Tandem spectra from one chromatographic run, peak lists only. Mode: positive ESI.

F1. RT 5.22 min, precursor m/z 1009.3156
strong (>30%): 226.118 183.149 211.144
medium (5-30%): 110.073 436.254 354.179 624.372 115.089 282.178 227.120 200.137 323.172 169.133 453.248 663.425 566.334 169.098 470.243 697.371 339.202 340.159 344.196 889.543 578.287 471.242 209.089 199.107 862.467 327.165 440.252 470.280 381.210 511.280 507.288 339.238 228.130

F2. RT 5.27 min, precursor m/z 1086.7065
strong (>30%): 226.118 183.149 268.127 381.210 436.255
medium (5-30%): 399.226 453.248 226.153 323.172 197.127 624.371 211.143 286.142 205.119 470.247 245.129 243.148 493.270 511.289 354.176 356.187 115.089 324.173 169.126 721.413 101.070 862.478 342.183 604.342 429.241 905.490 198.123 408.216 129.066 339.203 187.145

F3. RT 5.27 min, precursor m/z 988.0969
strong (>30%): 226.117 183.150 640.378 323.166 624.363
medium (5-30%): 354.177 227.119 598.304 342.187 211.143 436.253 198.122 197.128 245.130 552.314 444.235 834.509 298.179 894.490 340.187 327.167 226.154 325.184 683.374 453.250 396.230 426.245 533.312 487.235 923.505 948.529 569.841 84.044 784.458 467.266 946.538

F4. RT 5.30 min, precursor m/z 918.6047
strong (>30%): 226.118 211.144 183.149 323.172
medium (5-30%): 226.154 507.220 110.072 598.304 697.364 354.177 245.132 136.074 198.126 511.292 101.072 624.368 604.843 487.279 741.380 252.103 436.251 327.173 873.544 217.132 549.325 324.173 212.104 115.086 282.181 227.116 233.126 444.234 184.150 583.830 440.249 453.238

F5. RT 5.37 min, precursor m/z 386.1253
strong (>30%): 229.108 230.114
medium (5-30%): 386.129 215.092 231.128 320.147 305.126 106.070 311.089 214.084 245.102 157.047 225.061 125.057 96.046 311.178
weak (<5%): 229.180 216.093 268.947 259.060 209.049 187.070 247.096 203.110 343.221 203.021 219.958 232.132 248.898 191.026 140.056 153.079 201.112 204.945 209.987 371.210

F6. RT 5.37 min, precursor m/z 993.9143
strong (>30%): 226.119 211.142 183.149 436.257 198.122
medium (5-30%): 309.154 448.232 354.172 233.129 473.242 169.096 169.135 323.166 367.233 905.482 257.120 217.131 325.184 566.321 776.468 243.142 297.159 344.199 598.290 339.205 453.233 911.508 260.108 798.418 465.210 519.272 511.293 205.117 697.379 777.467 451.263

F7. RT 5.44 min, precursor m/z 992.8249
strong (>30%): 226.117 183.149
medium (5-30%): 211.145 339.200 101.070 624.370 261.125 776.469 197.133 354.180 410.239 436.254 268.173 677.397 473.247 339.246 666.372 367.239 777.467 664.419 212.098 327.168 181.097 494.298 425.251 198.126 169.133 536.307 578.277 110.068 130.066 340.181 622.015 487.292 697.365 566.316

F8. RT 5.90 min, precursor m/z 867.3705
strong (>30%): 453.166
medium (5-30%): 454.167 183.147 818.179 605.349 141.075 494.823 719.383 226.077 578.816 787.051 511.272 660.853 167.068 283.203 162.993 227.152 695.996 367.243 309.181 365.111 169.134 597.041 264.029 347.953 453.287 287.046 289.691 532.132 706.968 177.045 467.806
weak (<5%): 250.128 609.769 702.896

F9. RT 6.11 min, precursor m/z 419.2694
strong (>30%): 265.131 247.121
medium (5-30%): 229.108 211.100 266.132 283.145
weak (<5%): 248.128 401.249 267.133

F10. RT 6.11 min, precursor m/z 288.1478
strong (>30%): 265.132 247.121
medium (5-30%): 229.112 266.136 248.127 283.149 93.073 211.990 115.967 238.917 205.990 151.028 121.033 179.050 90.947 101.020 273.055 248.941 270.126
weak (<5%): 249.164 165.005 262.080 235.075 254.886 211.098 215.052 247.083 185.032 233.071

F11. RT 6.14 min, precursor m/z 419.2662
strong (>30%): 265.132 247.119
medium (5-30%): 229.114 266.132 283.140 211.103 267.134 248.121
weak (<5%): 265.189 303.088 230.109 214.970 171.017 353.326 259.830 369.818 192.925

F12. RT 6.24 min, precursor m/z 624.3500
strong (>30%): 622.029
medium (5-30%): 540.008 477.991 558.015
weak (<5%): 475.995 455.984 393.971

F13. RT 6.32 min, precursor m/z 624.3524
strong (>30%): 622.028
medium (5-30%): 540.004 477.988
weak (<5%): 558.018 475.992 337.274

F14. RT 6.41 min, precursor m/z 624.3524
strong (>30%): 622.028
medium (5-30%): 540.005 558.016 477.988
weak (<5%): 455.985

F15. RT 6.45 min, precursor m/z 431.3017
strong (>30%): 223.049 275.152 331.178 349.189 167.022 203.110 293.163 149.012 131.001 294.194
medium (5-30%): 257.141 239.132 112.028 257.212 294.697 183.173 332.181 109.102 350.194 212.114 224.054 276.157 121.034 313.168 95.086
weak (<5%): 241.058 191.023 277.158 311.172 205.035 168.024

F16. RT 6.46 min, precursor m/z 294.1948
strong (>30%): 275.151 167.022 257.143 131.001
medium (5-30%): 149.012 239.132 223.048 276.159 185.032 100.990 112.026 257.211 109.101 277.157 240.135 116.989 112.990 95.088
weak (<5%): 279.146 137.011 258.144 193.072 259.133 86.978 119.004 147.061 221.179 251.116 133.009 184.081

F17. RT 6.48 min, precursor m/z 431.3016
strong (>30%): 275.153 223.049 349.191 167.022 331.178 293.163 149.012 294.192 203.112
medium (5-30%): 257.142 112.029 131.001 257.207 239.131 350.195 332.180 294.698 276.155 311.175 109.102 153.003 224.057 313.172 258.140 185.034 277.159 212.114 303.199
weak (<5%): 194.105 333.178 169.026 301.177 240.132 183.169 124.124 301.371

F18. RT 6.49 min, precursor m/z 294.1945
strong (>30%): 275.152 149.012 167.024 131.001 257.141 239.131
medium (5-30%): 223.051 95.086 276.155 185.031 93.023 258.216 119.002 81.078 168.026 167.054 184.197 261.133 240.142 257.222 98.975 237.120 103.079 258.151
weak (<5%): 277.145 101.089 271.155 269.088 110.104 193.070 164.112 274.170 100.988 221.893 189.019 203.074

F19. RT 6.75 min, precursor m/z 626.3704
strong (>30%): 623.031 624.034
medium (5-30%): 541.003 339.286 572.357 394.965 459.995 136.072 234.052 365.878 497.908 539.998 455.117
weak (<5%): 154.086 236.026 622.024 192.930 406.196 476.998 243.942 331.950 485.003 414.981 435.036 254.014 340.290 445.939 351.969 366.046 623.125 415.882 339.890 555.327 153.005 371.953 330.975

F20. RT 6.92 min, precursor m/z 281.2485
strong (>30%): 149.022 275.153
medium (5-30%): 239.128 279.185 81.072 163.028 257.137 167.039 276.150 243.122 168.045 121.050 261.131 192.029 215.109 279.145 146.109 97.066 205.951 150.030 214.095 252.898 174.021

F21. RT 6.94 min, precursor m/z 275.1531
strong (>30%): 275.152
medium (5-30%): 257.141 239.131
weak (<5%): 258.147 173.049 259.161 146.992 131.009 197.092 165.007 209.088 193.131 240.133 167.036 233.104 138.989 231.093 187.022 193.074 155.032 219.117 243.137 256.309 215.091 205.050 225.103 229.112 241.132 250.941 158.035

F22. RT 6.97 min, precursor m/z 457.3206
strong (>30%): 275.154 293.163
medium (5-30%): 257.142 276.157 239.131 311.173 294.168 277.186

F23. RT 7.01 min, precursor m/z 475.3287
strong (>30%): 275.153 293.164
medium (5-30%): 257.143 239.133 276.157 311.174 294.162
weak (<5%): 240.137

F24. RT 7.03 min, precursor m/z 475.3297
strong (>30%): 275.153 293.162
medium (5-30%): 257.143 239.131 276.152 294.167 311.175
weak (<5%): 240.135

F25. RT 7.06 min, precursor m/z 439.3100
strong (>30%): 275.154 293.161
medium (5-30%): 257.143 276.155 294.169 201.192 258.141
weak (<5%): 239.131 378.065 437.192 165.004 163.110 283.959 353.069 286.887 277.163

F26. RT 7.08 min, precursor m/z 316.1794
strong (>30%): 275.153 293.160
medium (5-30%): 257.145 105.031 276.154 149.058 239.136 294.161 258.146 148.956 201.031 171.969 253.086
weak (<5%): 97.066 277.161 175.098 143.111 133.039 104.065 158.014 151.009 228.100 99.082 270.081 116.965 262.968 106.035 242.952 169.037 201.002 273.044 274.116 167.021 127.982 125.996 235.966

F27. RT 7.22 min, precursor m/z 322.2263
strong (>30%): 303.183
medium (5-30%): 131.000 285.176 167.022 149.014 223.047 267.162 112.028 304.182 285.240 286.177
weak (<5%): 225.052 109.099 98.973 134.998 82.980 269.169 268.158 305.189 218.133

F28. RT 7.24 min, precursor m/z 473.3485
strong (>30%): 303.184 223.048 359.208 377.221
medium (5-30%): 217.125 167.024 285.173 149.013 322.225 321.199 131.003 112.028 322.729 360.213 473.346 267.165 304.191 286.173 211.207 268.165 95.087 180.104 189.115 193.193
weak (<5%): 378.227 185.035 379.223 97.024 303.231 171.102 323.222 114.024 116.032 326.198 137.134 307.169

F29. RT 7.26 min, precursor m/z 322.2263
strong (>30%): 303.184 167.025 149.010
medium (5-30%): 267.166 285.174 223.049 304.187 131.001 268.164 301.165 103.025 171.014 169.030 174.991 82.978 100.995 131.046 305.207 116.984 295.105 237.137 124.042 196.023 300.137 178.029 281.172 81.070 112.997 197.085 311.110
weak (<5%): 283.154 276.163 293.161 199.038 110.973 188.991

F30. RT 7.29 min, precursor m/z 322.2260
strong (>30%): 303.185
medium (5-30%): 285.175 283.153 130.999 304.192 149.010 211.205 112.028 167.021 267.160 284.156 285.247 279.142 191.028 301.161 185.029 152.971 302.172 212.205 223.126 205.989 169.022 110.973 211.054 299.140 163.150 130.162 123.118 265.109 219.022 131.082 303.290 152.087 218.079 210.129 287.151

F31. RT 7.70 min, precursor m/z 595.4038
strong (>30%): 335.190 317.179
medium (5-30%): 336.194 318.184
weak (<5%): 301.200 353.199

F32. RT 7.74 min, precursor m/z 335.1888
strong (>30%): 335.190 317.178
medium (5-30%): 166.998 189.008 318.177 191.001 333.168 225.038 154.998 170.999 165.003 176.985 174.990 154.965 128.984 185.015 126.988 213.015 330.123 149.060 153.024 281.100 237.047 157.019 185.044 146.998 148.990 158.970 153.992 183.875 195.032 167.025 140.990 151.009
weak (<5%): 142.975 151.985

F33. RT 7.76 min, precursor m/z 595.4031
strong (>30%): 335.189 317.180
medium (5-30%): 318.181 336.197
weak (<5%): 301.203

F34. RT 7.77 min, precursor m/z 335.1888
strong (>30%): 335.191 317.177
medium (5-30%): 140.984 318.184 161.010 166.997 174.990 191.001 163.005 185.011 225.023 116.988 333.284 199.025 225.046 178.981 170.996 131.027
weak (<5%): 187.000 241.064 166.007 144.993 181.044 205.014 211.019 156.990 169.977 200.012 146.984 211.962 105.002 184.985 223.025 227.101 333.163 183.012

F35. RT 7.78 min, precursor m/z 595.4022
strong (>30%): 335.188 317.177
medium (5-30%): 336.193 318.181 337.197

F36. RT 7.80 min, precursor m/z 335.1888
strong (>30%): 335.187 317.175
medium (5-30%): 318.184 157.020 142.999 189.007 185.012 174.995 295.117 151.010 149.014 153.991 153.022 159.015 187.026 333.164 273.112 177.029 203.032 297.132 225.020 179.024 223.026 213.036 164.996 122.974 165.011 169.012 166.998 331.213 187.950 261.017 279.136 255.093
weak (<5%): 195.004 251.113

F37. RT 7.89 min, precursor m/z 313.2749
strong (>30%): 311.187 293.177 149.059
medium (5-30%): 165.005 189.010 106.038 170.990 142.997 179.023 128.982 146.997 285.092 138.977 105.036 223.100 189.042 155.034 129.003 294.178 311.266 174.988 296.216 124.994 273.158 84.959 175.113 237.880 151.029 135.047 157.986 190.110 156.994 191.006 207.052 295.184 142.980

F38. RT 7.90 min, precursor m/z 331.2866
strong (>30%): 329.201 311.192 149.062
medium (5-30%): 293.181 312.195 153.025 295.204 150.062 105.035 259.124 167.026 131.001 185.022 223.083
weak (<5%): 245.130 294.189 313.224 222.107 144.977 278.203 146.992 121.084 193.182 207.057 238.134 165.004 189.000 294.218 321.743 205.013 176.983 195.071 209.083 179.061 254.041 313.275

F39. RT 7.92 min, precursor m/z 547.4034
strong (>30%): 329.199 311.190
medium (5-30%): 312.193 293.178 330.204 294.179

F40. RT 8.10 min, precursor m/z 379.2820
strong (>30%): 379.284
medium (5-30%): 189.005 337.205 170.993 187.001 159.004 157.019 197.010 355.218 175.000 319.192 191.067 219.076 209.027 168.992 210.108 336.173 176.983 191.035 175.991 150.956 207.014 179.015 241.061 229.033 237.043 338.209 155.001 255.081 191.008 172.996 144.988 200.006 205.027 250.092
weak (<5%): 106.079

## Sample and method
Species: Homo sapiens
Mass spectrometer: maXis
Method: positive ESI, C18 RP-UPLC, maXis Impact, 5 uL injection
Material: breast milk
Clinical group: healthy
Extract: methanol-water (4:1)
Tags: breast milk, GNPS, SEED CMI
Repository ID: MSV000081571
